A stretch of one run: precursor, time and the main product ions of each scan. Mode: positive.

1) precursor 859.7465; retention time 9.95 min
**25-100%** 856.7365; 859.7467; 599.4988; 559.4685; 823.6751
**0-25%** 561.4812; 839.7113; 601.5179; 597.4852; 59.0617; 337.2736; 758.5747; 857.1748; 856.6511; 184.0724; 573.4944; 585.4804; 791.5421; 617.5045; 600.4930; 263.2382; 856.5731

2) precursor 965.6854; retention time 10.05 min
**25-100%** 949.7237; 949.7962; 965.6912
**0-25%** 925.7216; 88.1122; 645.4831; 914.8315

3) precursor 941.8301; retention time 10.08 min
**25-100%** 901.7216; 941.8287
**0-25%** 911.7785; 88.1126; 621.4852; 599.4996; 661.4171; 89.1153; 881.7521

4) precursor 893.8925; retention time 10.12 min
**25-100%** 832.7333; 575.4977
**0-25%** 535.4691; 559.4717; 573.4814; 561.4809; 577.5109; 601.5132; 537.4809; 832.5869; 533.4478; 313.2684; 547.4689; 184.0696; 549.4887; 649.5084; 858.7187; 846.6602; 797.7239; 876.6976; 830.0815; 815.7009

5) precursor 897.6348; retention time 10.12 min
**25-100%** 880.7406; 600.5017; 599.4985
**0-25%** 602.5164; 598.4888; 601.5182; 597.4846; 862.7332; 894.8952; 263.2362; 337.2730; 879.7418; 602.1027; 338.2760; 261.2201; 264.2399; 245.2246; 618.5140; 768.6240; 782.6372; 526.4663; 319.2615

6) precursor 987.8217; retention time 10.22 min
**25-100%** 987.8086; 861.7486
**0-25%** 927.7152; 902.7233; 59.0618; 929.7522; 601.5137; 760.5784; 575.5049; 820.7328; 605.5072; 602.5181; 861.6057; 607.5266; 621.5090; 625.5069; 844.7335; 905.7333; 928.7191; 604.5330; 581.5172; 573.4857

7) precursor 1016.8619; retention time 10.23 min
**25-100%** 1016.8573; 987.8056
**0-25%** 88.1121; 987.6945; 902.7277; 927.7006; 956.7125; 861.7637; 929.7475; 999.6751; 987.7366; 927.7373; 625.5126; 601.5179; 928.7065; 981.8918; 878.7214; 988.8146; 988.0008; 988.6754; 905.7573; 984.6424

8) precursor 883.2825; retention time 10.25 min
**25-100%** 575.4983; 599.4991
**0-25%** 573.4852; 601.5143; 855.7357; 883.2729; 263.2364; 577.5131; 337.2743; 313.2726; 239.2361; 319.2612; 837.7264; 245.2254; 578.8116; 543.4694; 579.8207; 525.4634; 577.0665; 610.8707; 573.6700

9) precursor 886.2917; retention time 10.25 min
**25-100%** 886.2894; 581.8318; 575.4980; 599.4995; 613.8856
**0-25%** 883.2664; 883.7559; 580.8260; 579.8221; 882.7556; 612.8809; 578.8145; 601.5169; 582.8368; 610.8705; 614.8897; 855.7249; 611.8715; 867.8337; 573.4748; 600.5031; 589.5140

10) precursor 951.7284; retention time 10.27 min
**25-100%** 948.7926; 627.5291
**0-25%** 651.5314; 931.7650; 625.5146; 601.5129; 599.4984; 649.5112; 623.4976; 951.7334; 573.4848; 575.4968; 629.5390; 934.7877; 653.5360; 677.5424; 626.5116; 603.5240; 337.2697; 339.2872; 913.7540; 628.5311

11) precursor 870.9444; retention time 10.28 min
**25-100%** 599.5031; 782.5726; 783.5585; 597.4777; 603.5343; 575.4962; 853.7375; 627.5419; 571.4673; 600.4919; 577.5125; 853.7072
**0-25%** 184.0705; 573.4877; 782.5443; 549.5237; 523.4645

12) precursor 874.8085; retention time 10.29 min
**25-100%** 577.5072; 576.5045; 601.5081; 857.7475; 600.5052; 575.5003
**0-25%** 599.5013; 574.4884; 578.5184; 579.5234; 839.7358; 603.5232; 871.9672; 602.5180; 263.2351; 264.2396; 573.4844; 856.7420; 313.2726; 314.2775; 338.2765; 261.2203

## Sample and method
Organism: Mus musculus
Treatment: maternal control diet plus BPA
Material: plasma
Time: 10 months
Project: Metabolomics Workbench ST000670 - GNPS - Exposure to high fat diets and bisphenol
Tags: Metabolomics Workbench, ST000670, MS analysis
